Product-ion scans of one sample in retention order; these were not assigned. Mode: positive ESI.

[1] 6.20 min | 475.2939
m/z 104.9609 -- 56; 128.9287 -- 163; 251.0315 -- 999; 252.0381 -- 84; 307.0974 -- 674; 308.0974 -- 97; 363.1629 -- 562; 364.1677 -- 187; 473.3388 -- 54.

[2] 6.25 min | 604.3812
m/z 184.8665 -- 9; 451.2438 -- 7; 474.2373 -- 7; 492.2542 -- 11; 519.2568 -- 28; 520.2634 -- 17; 546.2997 -- 16; 548.3230 -- 67; 549.3181 -- 26; 602.3657 -- 134; 604.3817 -- 999.

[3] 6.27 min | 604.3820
m/z 104.9646 -- 9; 158.9426 -- 11; 214.9478 -- 9; 474.2397 -- 14; 492.2480 -- 8; 519.2610 -- 38; 520.2581 -- 25; 546.3044 -- 34; 547.3209 -- 14; 548.3155 -- 100; 549.3186 -- 29; 602.3658 -- 212; 604.3802 -- 999.

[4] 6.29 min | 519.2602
m/z 82.9143 -- 31; 184.8671 -- 38; 465.2402 -- 33; 516.3909 -- 26; 517.3557 -- 35; 517.3900 -- 54; 519.2581 -- 999.

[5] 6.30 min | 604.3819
m/z 104.9639 -- 27; 519.2542 -- 157; 520.2604 -- 52; 535.3287 -- 36; 536.3256 -- 27; 546.3017 -- 110; 548.3198 -- 85; 602.3658 -- 938; 604.3799 -- 999.

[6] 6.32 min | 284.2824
m/z 69.0356 -- 33; 83.0551 -- 110; 86.0294 -- 56; 88.0443 -- 88; 95.0540 -- 39; 97.0721 -- 53; 102.0620 -- 84; 107.0593 -- 36; 116.0806 -- 43; 135.0925 -- 41; 284.2820 -- 999.

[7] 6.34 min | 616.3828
m/z 184.8689 -- 15; 214.9497 -- 15; 287.9354 -- 14; 288.9242 -- 15; 289.9315 -- 28; 291.9224 -- 23; 292.9069 -- 14; 309.9478 -- 16; 331.9456 -- 43; 351.9521 -- 48; 353.9477 -- 20; 373.9544 -- 14; 373.9789 -- 14; 391.9644 -- 13; 393.9623 -- 99; 413.9711 -- 50; 415.9679 -- 45; 455.9800 -- 83; 457.9756 -- 22; 475.9889 -- 88; 477.9900 -- 135; 486.2460 -- 32; 496.0008 -- 16; 504.2452 -- 17; 535.3203 -- 66; 540.0035 -- 295; 558.0137 -- 78; 560.3196 -- 65; 561.3240 -- 32; 562.3336 -- 25; 613.3578 -- 17; 613.4338 -- 18; 616.3837 -- 999.

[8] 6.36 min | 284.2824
m/z 88.0442 -- 50; 102.0634 -- 105; 116.0787 -- 61; 130.0958 -- 49; 284.2826 -- 999.

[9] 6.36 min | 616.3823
m/z 125.9662 -- 12; 200.9347 -- 12; 245.9184 -- 18; 254.9161 -- 10; 266.9160 -- 17; 269.9233 -- 12; 287.9367 -- 15; 289.9311 -- 10; 289.9991 -- 11; 290.9101 -- 11; 309.9437 -- 17; 311.9416 -- 13; 331.9393 -- 54; 333.9452 -- 9; 351.9501 -- 25; 393.9609 -- 67; 413.9653 -- 35; 415.9676 -- 35; 416.9465 -- 19; 455.9829 -- 56; 457.9811 -- 19; 475.9905 -- 47; 477.9849 -- 58; 478.9620 -- 11; 496.0070 -- 12; 535.3189 -- 44; 536.3187 -- 15; 540.0038 -- 200; 558.0147 -- 62; 560.3175 -- 109; 561.3157 -- 28; 562.3240 -- 29; 613.3326 -- 10; 616.3813 -- 999.

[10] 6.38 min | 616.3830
m/z 125.9658 -- 14; 127.9640 -- 12; 207.9671 -- 14; 245.9231 -- 23; 247.9210 -- 21; 269.9220 -- 14; 287.9352 -- 19; 288.9203 -- 20; 289.9337 -- 15; 291.9265 -- 18; 309.9422 -- 12; 311.9427 -- 18; 331.9443 -- 31; 351.9543 -- 34; 353.9430 -- 13; 373.9526 -- 17; 393.9628 -- 72; 411.9802 -- 15; 413.9657 -- 51; 415.9673 -- 50; 416.9472 -- 11; 455.9814 -- 75; 457.9758 -- 21; 475.9894 -- 69; 477.9848 -- 80; 486.2469 -- 17; 535.3214 -- 87; 540.0013 -- 188; 558.0136 -- 66; 560.3163 -- 73; 561.3189 -- 34; 562.3376 -- 32; 613.4180 -- 14; 616.3829 -- 999.

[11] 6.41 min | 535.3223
m/z 256.2517 -- 50; 282.2644 -- 132; 307.0954 -- 57; 311.2831 -- 69; 363.1618 -- 145; 479.2641 -- 81; 497.2776 -- 123; 533.3033 -- 47; 533.3834 -- 51; 535.3224 -- 999.

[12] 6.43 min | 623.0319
m/z 125.9661 -- 36; 245.9229 -- 39; 267.9289 -- 46; 269.9233 -- 57; 287.9361 -- 50; 289.9318 -- 107; 289.9930 -- 33; 290.9142 -- 51; 291.9262 -- 73; 292.9104 -- 36; 311.9357 -- 45; 329.9475 -- 42; 331.9448 -- 142; 333.9391 -- 49; 351.9524 -- 107; 352.9353 -- 38; 353.9476 -- 65; 373.9573 -- 57; 391.9692 -- 40; 393.9630 -- 251; 395.9593 -- 42; 411.9745 -- 32; 413.9708 -- 161; 415.9666 -- 142; 455.9830 -- 221; 457.9793 -- 78; 475.9893 -- 254; 477.9851 -- 396; 478.9834 -- 48; 540.0034 -- 999; 541.0056 -- 75; 558.0148 -- 388; 623.0316 -- 926.

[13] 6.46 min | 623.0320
m/z 125.9655 -- 48; 245.9215 -- 39; 269.9234 -- 63; 274.9206 -- 52; 287.9353 -- 60; 289.9308 -- 84; 290.9162 -- 63; 291.9250 -- 45; 311.9360 -- 44; 329.9452 -- 44; 331.9444 -- 128; 333.9415 -- 46; 351.9505 -- 105; 353.9470 -- 49; 373.9566 -- 59; 393.9627 -- 239; 395.9574 -- 49; 411.9753 -- 35; 413.9717 -- 153; 415.9659 -- 117; 455.9821 -- 180; 457.9820 -- 65; 475.9898 -- 233; 477.9859 -- 408; 478.9861 -- 57; 540.0037 -- 999; 541.0065 -- 104; 558.0143 -- 313; 623.0305 -- 984.

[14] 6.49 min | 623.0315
m/z 125.9662 -- 61; 245.9228 -- 39; 269.9239 -- 54; 274.9195 -- 44; 287.9349 -- 55; 289.9311 -- 82; 290.9153 -- 59; 291.9264 -- 56; 292.9099 -- 32; 309.9361 -- 37; 311.9352 -- 37; 329.9489 -- 49; 331.9443 -- 152; 333.9388 -- 55; 351.9517 -- 117; 352.9374 -- 37; 353.9481 -- 49; 354.9305 -- 32; 371.9604 -- 32; 373.9553 -- 48; 393.9639 -- 240; 395.9632 -- 34; 413.9698 -- 147; 415.9670 -- 133; 455.9837 -- 222; 457.9805 -- 73; 475.9886 -- 255; 477.9847 -- 363; 478.9859 -- 46; 540.0035 -- 999; 541.0045 -- 104; 558.0140 -- 351; 559.0214 -- 33; 602.0199 -- 33; 623.0310 -- 901.

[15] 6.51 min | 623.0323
m/z 125.9664 -- 59; 245.9237 -- 43; 248.9645 -- 36; 269.9244 -- 62; 274.9212 -- 48; 287.9359 -- 74; 289.9319 -- 92; 290.9159 -- 55; 291.9260 -- 55; 309.9394 -- 36; 329.9474 -- 67; 331.9447 -- 180; 333.9392 -- 49; 349.9558 -- 50; 351.9500 -- 118; 352.9381 -- 36; 353.9491 -- 42; 373.9561 -- 62; 391.9697 -- 38; 393.9639 -- 273; 395.9595 -- 51; 411.9753 -- 41; 413.9698 -- 195; 415.9666 -- 153; 455.9843 -- 234; 457.9788 -- 73; 475.9894 -- 293; 477.9855 -- 435; 478.9851 -- 36; 540.0039 -- 999; 541.0051 -- 105; 558.0154 -- 347; 559.0166 -- 44; 623.0318 -- 955.

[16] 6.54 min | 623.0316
m/z 125.9656 -- 47; 245.9223 -- 46; 247.9177 -- 35; 248.9645 -- 45; 267.9256 -- 40; 269.9240 -- 59; 274.9203 -- 48; 287.9349 -- 35; 289.9299 -- 116; 291.9276 -- 45; 292.9133 -- 39; 309.9422 -- 50; 329.9495 -- 43; 331.9436 -- 150; 333.9397 -- 62; 349.9554 -- 45; 351.9518 -- 134; 352.9348 -- 34; 353.9471 -- 50; 373.9574 -- 45; 391.9659 -- 53; 393.9646 -- 259; 395.9581 -- 52; 411.9779 -- 48; 413.9702 -- 156; 415.9659 -- 122; 455.9834 -- 238; 457.9758 -- 84; 475.9908 -- 262; 477.9856 -- 373; 478.9841 -- 48; 540.0038 -- 999; 541.0070 -- 120; 558.0147 -- 352; 559.0200 -- 40; 623.0311 -- 933.

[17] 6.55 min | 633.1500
m/z 184.8676 -- 47; 214.9513 -- 36; 224.0444 -- 22; 284.9969 -- 20; 357.0594 -- 57; 358.0548 -- 25; 633.1498 -- 999.

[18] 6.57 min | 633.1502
m/z 184.8693 -- 46; 214.9528 -- 54; 223.0483 -- 52; 225.0333 -- 25; 285.0021 -- 37; 329.2299 -- 39; 355.0628 -- 34; 357.0573 -- 61; 358.0624 -- 23; 360.0189 -- 23; 631.4034 -- 21; 631.4765 -- 31; 633.1488 -- 999.

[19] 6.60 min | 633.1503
m/z 73.0144 -- 56; 172.9573 -- 68; 184.8690 -- 115; 214.9498 -- 83; 284.9946 -- 51; 329.2321 -- 999; 330.2347 -- 159; 357.0558 -- 65; 631.4866 -- 47; 633.1504 -- 861.

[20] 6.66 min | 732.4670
m/z 184.8743 -- 32; 214.9483 -- 67; 228.9637 -- 32; 519.2593 -- 113; 663.4066 -- 221; 664.4160 -- 49; 674.3898 -- 101; 675.3859 -- 41; 676.4042 -- 67; 687.4400 -- 70; 688.4553 -- 40; 729.0127 -- 41; 729.3867 -- 45; 729.5049 -- 52; 729.5601 -- 42; 730.4534 -- 856; 732.4680 -- 999.

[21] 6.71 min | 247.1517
m/z 83.0305 -- 33; 98.0312 -- 39; 107.0318 -- 108; 120.0546 -- 52; 124.0612 -- 999; 125.0633 -- 54; 148.0633 -- 277; 165.0931 -- 100.

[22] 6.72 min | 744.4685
m/z 128.9292 -- 17; 614.3225 -- 22; 632.3492 -- 18; 633.3461 -- 12; 663.4131 -- 49; 664.4158 -- 29; 685.4417 -- 12; 688.4106 -- 55; 689.4164 -- 26; 690.4136 -- 19; 744.4685 -- 999.

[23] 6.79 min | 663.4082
m/z 136.0378 -- 11; 151.0497 -- 10; 169.0627 -- 9; 184.8699 -- 16; 252.8600 -- 11; 266.8745 -- 10; 269.0589 -- 10; 279.1441 -- 109; 280.1486 -- 19; 311.2864 -- 11; 346.7764 -- 11; 383.1259 -- 11; 407.2346 -- 24; 439.2014 -- 20; 495.2593 -- 82; 496.2609 -- 15; 505.2877 -- 9; 519.2585 -- 9; 520.2610 -- 13; 521.2907 -- 10; 533.2711 -- 29; 534.2688 -- 11; 551.3235 -- 38; 552.3256 -- 15; 607.3442 -- 93; 608.3625 -- 26; 609.3511 -- 15; 622.0276 -- 10; 660.4723 -- 12; 661.5485 -- 20; 663.4092 -- 999.

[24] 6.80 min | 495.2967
m/z 136.0509 -- 40; 158.9453 -- 41; 184.8704 -- 91; 301.1302 -- 38; 413.2578 -- 40; 433.2850 -- 39; 441.2136 -- 62; 493.3484 -- 38; 495.2960 -- 999.

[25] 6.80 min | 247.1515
m/z 83.0320 -- 26; 107.0316 -- 54; 120.0559 -- 23; 124.0610 -- 999; 125.0643 -- 34; 148.0636 -- 190; 149.0693 -- 33; 154.0502 -- 57; 165.0910 -- 121.

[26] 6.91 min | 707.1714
m/z 214.9508 -- 35; 299.0464 -- 45; 301.0466 -- 23; 356.0619 -- 22; 357.0578 -- 51; 439.1987 -- 26; 495.2588 -- 65; 551.3273 -- 61; 552.3232 -- 25; 607.3954 -- 35; 663.4505 -- 31; 707.1719 -- 999.

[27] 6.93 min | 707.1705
m/z 184.8699 -- 30; 200.9331 -- 23; 214.9532 -- 35; 216.9058 -- 32; 240.9542 -- 22; 357.0522 -- 24; 495.2545 -- 58; 551.3279 -- 81; 552.3354 -- 26; 564.4739 -- 25; 607.3886 -- 62; 608.3923 -- 31; 663.4547 -- 48; 664.4522 -- 18; 705.3758 -- 21; 707.1694 -- 999.

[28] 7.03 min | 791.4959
m/z 214.9523 -- 9; 661.3510 -- 5; 735.4319 -- 47; 736.4409 -- 25; 737.4400 -- 11; 791.4949 -- 999.

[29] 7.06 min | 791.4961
m/z 519.2601 -- 6; 661.3520 -- 8; 679.3726 -- 8; 680.3650 -- 5; 735.4277 -- 70; 736.4318 -- 22; 791.4950 -- 999.

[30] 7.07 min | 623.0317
m/z 125.9653 -- 34; 184.8706 -- 34; 204.9577 -- 37; 248.9664 -- 35; 269.9237 -- 72; 287.9367 -- 69; 288.9214 -- 34; 289.9318 -- 87; 290.9151 -- 49; 291.9276 -- 38; 309.9412 -- 47; 329.9479 -- 61; 331.9438 -- 138; 333.9405 -- 32; 349.9516 -- 51; 351.9506 -- 96; 352.9359 -- 39; 353.9464 -- 41; 373.9550 -- 45; 391.9668 -- 46; 393.9629 -- 254; 395.9619 -- 37; 411.9738 -- 36; 413.9704 -- 183; 415.9660 -- 144; 455.9850 -- 220; 457.9756 -- 63; 475.9894 -- 230; 477.9856 -- 422; 478.9797 -- 45; 495.9987 -- 34; 540.0035 -- 999; 541.0062 -- 87; 558.0140 -- 290; 623.0316 -- 828.

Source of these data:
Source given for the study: Skin microbe isolates
Acquired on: impact HD
Preparation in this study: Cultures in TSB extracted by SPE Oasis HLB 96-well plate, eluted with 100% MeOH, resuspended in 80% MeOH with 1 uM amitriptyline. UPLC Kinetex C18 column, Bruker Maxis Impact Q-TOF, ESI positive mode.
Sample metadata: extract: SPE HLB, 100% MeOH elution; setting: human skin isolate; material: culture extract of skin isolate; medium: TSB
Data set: Human Skin Microbiome Isolates
Repository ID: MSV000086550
